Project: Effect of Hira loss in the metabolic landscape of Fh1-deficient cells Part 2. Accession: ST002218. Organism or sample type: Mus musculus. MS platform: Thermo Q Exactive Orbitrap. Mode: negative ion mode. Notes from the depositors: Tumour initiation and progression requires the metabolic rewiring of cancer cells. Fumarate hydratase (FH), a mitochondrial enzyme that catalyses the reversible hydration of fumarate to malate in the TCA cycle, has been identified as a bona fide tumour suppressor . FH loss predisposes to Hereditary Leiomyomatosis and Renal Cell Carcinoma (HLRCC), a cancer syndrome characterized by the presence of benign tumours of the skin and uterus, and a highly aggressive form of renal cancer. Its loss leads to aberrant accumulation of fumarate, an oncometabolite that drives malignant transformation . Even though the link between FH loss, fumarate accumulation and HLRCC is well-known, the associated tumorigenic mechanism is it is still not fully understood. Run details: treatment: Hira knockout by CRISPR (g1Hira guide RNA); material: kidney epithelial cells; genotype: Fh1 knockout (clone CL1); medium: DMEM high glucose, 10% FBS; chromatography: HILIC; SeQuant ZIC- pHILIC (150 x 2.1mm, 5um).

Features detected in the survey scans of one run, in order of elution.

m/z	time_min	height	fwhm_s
223.109	2.63	3.0e5	8
193.050	2.63	1.7e5	5
224.093	2.63	1.5e5	8
225.077	2.63	1.4e5	13
185.046	2.63	1.1e5	23
277.145	2.63	1.0e5	19
209.082	2.63	9.9e4	11
157.051	2.65	1.1e6	5
171.066	2.65	9.8e5	6
174.023	2.65	9.3e5	4
421.215	2.65	9.0e5	6
404.189	2.65	9.0e5	15
226.109	2.65	8.9e5	5
448.365	2.65	8.6e5	4
187.109	2.65	8.5e5	5
153.072	2.65	7.9e5	4
273.034	2.65	7.4e5	4
142.051	2.65	7.2e5	5
389.154	2.65	7.1e5	4
231.135	2.65	6.2e5	4
145.051	2.65	5.7e5	5
138.086	2.65	5.4e5	4
127.077	2.65	4.9e5	16
136.070	2.65	4.7e5	4
110.025	2.65	4.5e5	5
156.067	2.65	4.3e5	9
720.899	2.65	4.2e5	4
147.066	2.65	4.0e5	5
187.097	2.65	3.8e5	5
143.035	2.65	3.7e5	5
564.138	2.65	3.5e5	4
102.019	2.65	3.3e5	6
125.036	2.65	3.2e5	6
173.046	2.65	3.2e5	6
181.072	2.65	3.1e5	42
116.080	2.65	3.1e5	328
113.061	2.65	3.1e5	9
159.066	2.65	3.1e5	8
159.103	2.65	3.0e5	8
199.098	2.65	3.0e5	6
